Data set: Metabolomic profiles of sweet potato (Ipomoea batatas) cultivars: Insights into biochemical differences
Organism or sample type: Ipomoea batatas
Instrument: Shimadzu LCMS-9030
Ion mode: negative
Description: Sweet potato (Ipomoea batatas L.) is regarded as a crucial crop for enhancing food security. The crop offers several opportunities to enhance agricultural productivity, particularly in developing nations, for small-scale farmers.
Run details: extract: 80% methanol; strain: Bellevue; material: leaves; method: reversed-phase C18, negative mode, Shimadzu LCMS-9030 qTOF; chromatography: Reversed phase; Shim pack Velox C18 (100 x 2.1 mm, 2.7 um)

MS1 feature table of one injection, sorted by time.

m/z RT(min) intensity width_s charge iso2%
512.1022 3.86 9.1e2 3 - -
433.2087 3.86 3.3e3 12 - -
512.6819 3.86 1.5e3 2 - -
518.2470 3.86 1.3e3 10 - -
519.2519 3.86 1.1e3 3 - -
478.1082 3.86 9.8e2 4 - -
512.5960 3.87 1.1e3 3 - -
516.5292 3.87 2.3e3 12 - -
993.2346 3.87 1.5e3 7 1 -
927.1867 3.87 1.4e3 3 - -
600.1500 3.87 1.1e3 4 - -
515.5695 3.88 3.5e3 10 - -
822.2357 3.88 2.2e3 8 - -
516.7745 3.88 3.0e3 12 - -
517.5945 3.88 2.2e3 11 - -
439.1829 3.88 1.2e3 5 - -
635.1433 3.88 1.0e3 4 - -
967.2930 3.88 9.8e2 4 - -
512.7263 3.88 9.1e2 2 - -
516.2108 3.89 1.8e3 5 - -
354.0152 3.89 1.5e3 2 - -
179.0348 3.89 1.4e3 10 - -
514.9983 3.89 3.1e3 1 - -
513.1645 3.89 1.6e3 8 1 -
517.7848 3.89 1.4e3 5 - -
474.1131 3.90 3.7e3 9 - -
435.2218 3.90 1.0e3 3 - -
611.1149 3.90 9.2e2 2 - -
517.6444 3.90 2.2e3 10 - -
465.0952 3.90 1.8e3 7 - -
173.0454 3.90 1.8e3 4 - -
551.0965 3.90 1.7e3 7 1 -
517.8097 3.90 1.4e3 5 - -
514.9469 3.90 1.3e3 2 - -
515.0121 3.90 3.1e3 2 - -
550.0929 3.90 2.3e3 6 - -
517.5553 3.90 1.7e3 4 - -
885.2484 3.91 2.2e3 5 1 40
805.1702 3.91 1.8e3 4 1 -
925.2212 3.91 1.2e3 4 - -
562.1333 3.91 9.1e2 4 2 -
627.1096 3.92 1.4e3 8 - -
517.5629 3.92 1.3e3 3 - -
354.0031 3.92 1.0e3 2 - -
821.2350 3.92 3.7e3 9 - -
515.6855 3.92 1.9e3 3 - -
879.2053 3.92 1.4e3 3 1 -
922.3738 3.92 1.0e3 2 - -
515.8608 3.92 2.6e3 12 - -
869.1984 3.92 2.3e3 2 - -
377.1822 3.92 1.6e3 17 - -
955.1844 3.92 1.2e3 3 - -
529.1000 3.92 1.1e3 19 - -
464.2590 3.92 1.0e3 4 - -
519.1920 3.93 2.3e3 5 1 -
963.2428 3.93 1.7e3 5 - -
463.2191 3.93 1.0e3 3 - -
863.1703 3.93 2.1e3 6 - -
516.2113 3.93 1.5e3 3 - -
457.1724 3.93 1.3e3 5 - -
511.0907 3.93 1.3e3 15 - -
965.2702 3.93 1.1e3 4 - -
922.4087 3.93 1.0e3 1 - -
393.1770 3.93 9.8e2 9 - -
693.1490 3.94 3.5e3 13 1 -
787.1763 3.94 2.1e3 6 1 -
509.2249 3.94 1.5e3 4 - -
547.1462 3.94 1.5e3 9 - -
357.1559 3.94 1.3e3 5 - -
935.2318 3.94 1.1e3 5 - -
881.1260 3.94 1.1e3 4 - -
739.2470 3.94 2.6e3 4 1 -
329.1246 3.94 1.8e3 5 - -
627.1440 3.94 1.0e3 2 - -
515.5496 3.94 9.8e2 2 - -
449.2039 3.94 9.1e2 8 - -
696.1666 3.94 3.2e3 7 - -
509.0883 3.94 3.2e3 6 - -
525.1081 3.94 2.5e3 7 - -
305.1064 3.94 1.9e3 5 - -
871.2297 3.94 1.3e3 8 - -
435.2240 3.94 1.2e3 15 - -
304.9799 3.95 2.1e3 4 - -
515.7342 3.95 1.9e3 1 - -
337.1507 3.95 1.9e3 3 - -
515.4534 3.95 1.6e3 2 - -
542.1333 3.95 1.0e3 7 - -
563.1402 3.95 9.4e2 2 - -
487.1260 3.95 1.9e3 6 - -
465.1443 3.95 1.5e3 5 - -
461.2040 3.95 1.4e3 5 - -
649.1627 3.95 1.2e3 4 - -
451.1029 3.95 1.7e3 4 1 -
563.1788 3.95 1.6e3 5 - -
697.1693 3.95 1.1e3 8 - -
526.1119 3.95 1.0e3 7 - -
434.2124 3.95 9.1e2 11 - -
503.1214 3.96 3.7e3 8 1 -
259.0249 3.96 1.7e3 5 - -
839.2061 3.96 1.4e3 4 - -
510.0900 3.96 1.1e3 5 - -
905.2200 3.96 1.1e3 3 - -
583.1109 3.96 2.8e3 4 - -
561.1989 3.96 2.1e3 4 1 -
134.0366 3.96 1.3e3 3 - -
364.9976 3.96 1.2e3 4 - -
967.2924 3.96 9.7e2 5 - -
797.1964 3.96 9.6e2 6 - -
771.1829 3.96 9.4e2 4 - -
475.2196 3.97 2.6e3 7 1 -
977.2342 3.97 1.5e3 3 - -
491.1190 3.97 1.4e3 8 - -
451.0716 3.97 1.2e3 3 - -
475.1181 3.97 1.2e3 8 - -
511.1879 3.97 9.6e2 2 - -
407.1919 3.97 1.3e3 5 - -
161.0242 3.97 2.7e3 5 - -
515.5057 3.97 1.5e3 2 - -
591.2353 3.97 1.3e3 6 - -
449.1490 3.97 1.3e3 7 - -
584.1133 3.97 1.2e3 4 - -
681.1801 3.97 1.0e3 2 - -
333.1552 3.97 9.6e2 5 - -
508.1922 3.98 1.6e3 5 - -
506.2693 3.98 1.5e3 5 - -
516.3931 3.98 1.4e3 5 - -
441.1440 3.98 1.3e3 5 - -
999.2594 3.98 1.0e3 2 - -
623.1618 3.98 9.1e2 5 - -
477.1051 3.98 3.4e3 6 - -
583.2083 3.98 1.4e3 9 - -
678.3266 3.98 1.4e3 2 - -
693.2802 3.98 1.1e3 6 - -
405.2180 3.98 1.0e3 2 - -
195.0556 3.98 2.3e3 5 - -
133.0293 3.98 2.2e3 4 - -
221.0854 3.98 1.6e3 5 - -
415.1534 3.98 1.3e3 6 - -
669.1846 3.98 1.2e3 5 - -
497.1109 3.98 1.1e3 6 - -
533.0949 3.99 3.5e3 5 - -
513.1051 3.99 3.0e3 18 - -
824.2181 3.99 2.2e3 5 1 -
387.1105 3.99 1.4e3 4 - -
515.8989 3.99 1.3e3 5 - -
335.0347 3.99 2.4e3 4 - -
405.2040 3.99 1.1e3 2 - -
707.1633 4.00 2.7e3 11 - -
509.1680 4.00 2.3e3 5 - -
515.9537 4.00 1.0e3 1 - -
527.0515 4.00 2.4e3 5 1 -
315.0509 4.00 1.2e3 4 - -
590.2514 4.00 1.1e3 5 - -
739.1363 4.00 1.0e3 9 - -
629.1926 4.00 9.5e2 9 - -
671.2010 4.00 2.3e3 5 1 -
677.6404 4.00 1.0e3 2 - -
673.1231 4.01 1.8e3 9 - -
493.1759 4.01 1.6e3 14 - -
711.1235 4.01 1.6e3 5 - -
515.0391 4.01 1.5e3 2 - -
739.2273 4.01 1.3e3 5 - -
516.2563 4.01 3.2e3 2 - -
411.1342 4.01 2.4e3 6 - -
515.3640 4.01 1.6e3 3 3 -
553.2295 4.01 1.2e3 6 - -
515.6487 4.01 1.1e3 3 3 -
678.8365 4.01 1.0e3 2 - -
701.1331 4.01 9.6e2 7 - -
265.0753 4.01 2.3e3 5 - -
497.3360 4.01 2.2e3 4 1 -
678.2807 4.01 2.2e3 3 - -
781.2037 4.01 1.6e3 5 - -
678.9269 4.01 1.5e3 2 - -
845.2523 4.01 1.3e3 3 - -
999.2797 4.01 1.0e3 4 - -
516.2831 4.02 2.4e3 2 - -
435.0962 4.02 1.4e3 5 - -
511.1823 4.02 1.0e3 2 - -
534.0983 4.02 9.2e2 5 - -
515.0069 4.02 2.8e3 4 1 -
551.2124 4.02 2.3e3 7 1 -
709.1784 4.02 2.0e3 13 - -
607.2070 4.02 1.4e3 5 - -
680.2652 4.02 1.1e3 5 - -
708.1670 4.02 1.1e3 11 - -
431.1361 4.03 2.4e3 5 - -
515.6184 4.03 2.2e3 2 - -
505.2096 4.03 2.0e3 5 1 -
329.1167 4.03 1.4e3 4 - -
699.1350 4.03 1.2e3 6 - -
439.1619 4.03 3.6e3 6 1 -
547.2376 4.03 2.8e3 7 1 -
349.1509 4.03 2.2e3 5 - -
553.1945 4.03 1.5e3 7 - -
577.1061 4.03 1.0e3 4 - -
541.1923 4.03 9.9e2 10 - -
847.2580 4.03 9.4e2 2 - -
508.2926 4.03 2.6e3 5 1 -
509.2097 4.03 1.8e3 2 - -
